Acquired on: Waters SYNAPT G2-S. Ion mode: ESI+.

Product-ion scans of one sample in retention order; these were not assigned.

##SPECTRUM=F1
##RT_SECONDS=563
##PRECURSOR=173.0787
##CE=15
159.1022 | 100
145.0893 | 98
136.0490 | 76
117.0550 | 66
132.0809 | 66
169.1848 | 64
121.0660 | 56
134.0755 | 54
131.0762 | 48
159.0925 | 38

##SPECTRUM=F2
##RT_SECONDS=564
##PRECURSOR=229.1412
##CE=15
144.0817 | 100
189.1138 | 76
175.1020 | 53
151.0469 | 44
150.0769 | 37
149.0854 | 33
217.1201 | 32
130.0646 | 27
103.0311 | 25
110.0589 | 25

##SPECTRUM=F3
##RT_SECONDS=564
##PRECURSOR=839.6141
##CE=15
839.6102 | 100
774.8758 | 14
585.4459 | 11
554.6353 | 10
558.3800 | 10
599.4995 | 9
265.1456 | 8
534.3915 | 8
605.0264 | 7
493.4853 | 7

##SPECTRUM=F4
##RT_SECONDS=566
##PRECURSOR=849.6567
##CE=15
849.6579 | 100
567.3972 | 13
247.1292 | 5
569.4112 | 3
577.5125 | 2
568.4010 | 2
584.3427 | 2
530.2668 | 2
737.9672 | 2
823.6359 | 2

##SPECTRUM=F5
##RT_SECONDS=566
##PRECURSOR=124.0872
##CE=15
124.0880 | 100
107.0629 | 14
114.3084 | 10

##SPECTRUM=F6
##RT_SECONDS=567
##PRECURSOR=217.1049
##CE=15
136.0892 | 100
132.0707 | 51
162.0805 | 49
119.0601 | 41
129.0744 | 37
201.0930 | 37
177.0997 | 27
189.1529 | 27
161.1081 | 27
177.0479 | 26

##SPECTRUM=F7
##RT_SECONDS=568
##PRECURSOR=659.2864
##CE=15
184.8886 | 100
115.0749 | 55
320.8626 | 44
586.8282 | 44
625.8879 | 42
659.2878 | 36
185.8925 | 31
252.8728 | 31
522.8994 | 31
515.5044 | 30

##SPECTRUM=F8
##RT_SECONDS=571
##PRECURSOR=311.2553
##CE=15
311.2555 | 100
269.2654 | 12
184.8911 | 10
269.9948 | 9
255.1112 | 8
125.0216 | 7
272.1483 | 7
209.1086 | 5
225.1391 | 5
229.1416 | 5

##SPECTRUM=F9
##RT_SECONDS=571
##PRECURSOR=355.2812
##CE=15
355.2805 | 100
326.9709 | 7
173.0758 | 5
250.9694 | 5
296.9203 | 5
285.0091 | 4
268.9990 | 4
316.0904 | 3
184.8922 | 3
276.0909 | 3

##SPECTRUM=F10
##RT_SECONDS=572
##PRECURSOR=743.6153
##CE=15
743.6117 | 100
461.3604 | 14
448.9535 | 12
239.2383 | 7
404.8205 | 6
718.3217 | 6
345.0752 | 6
547.4693 | 6
471.2284 | 6
118.0951 | 5

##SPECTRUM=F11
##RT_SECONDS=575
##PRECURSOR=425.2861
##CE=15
425.2877 | 100
167.9338 | 15
265.0623 | 12
342.2025 | 11
396.3431 | 10
350.2750 | 10
336.0893 | 9
366.2749 | 8
371.3325 | 8
385.9515 | 8

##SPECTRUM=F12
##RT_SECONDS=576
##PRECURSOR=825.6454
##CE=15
825.6475 | 100
545.4212 | 12
823.6378 | 11
541.3790 | 11
823.6514 | 7
568.4041 | 6
578.5222 | 5
542.3838 | 5
543.3981 | 5
711.2586 | 5
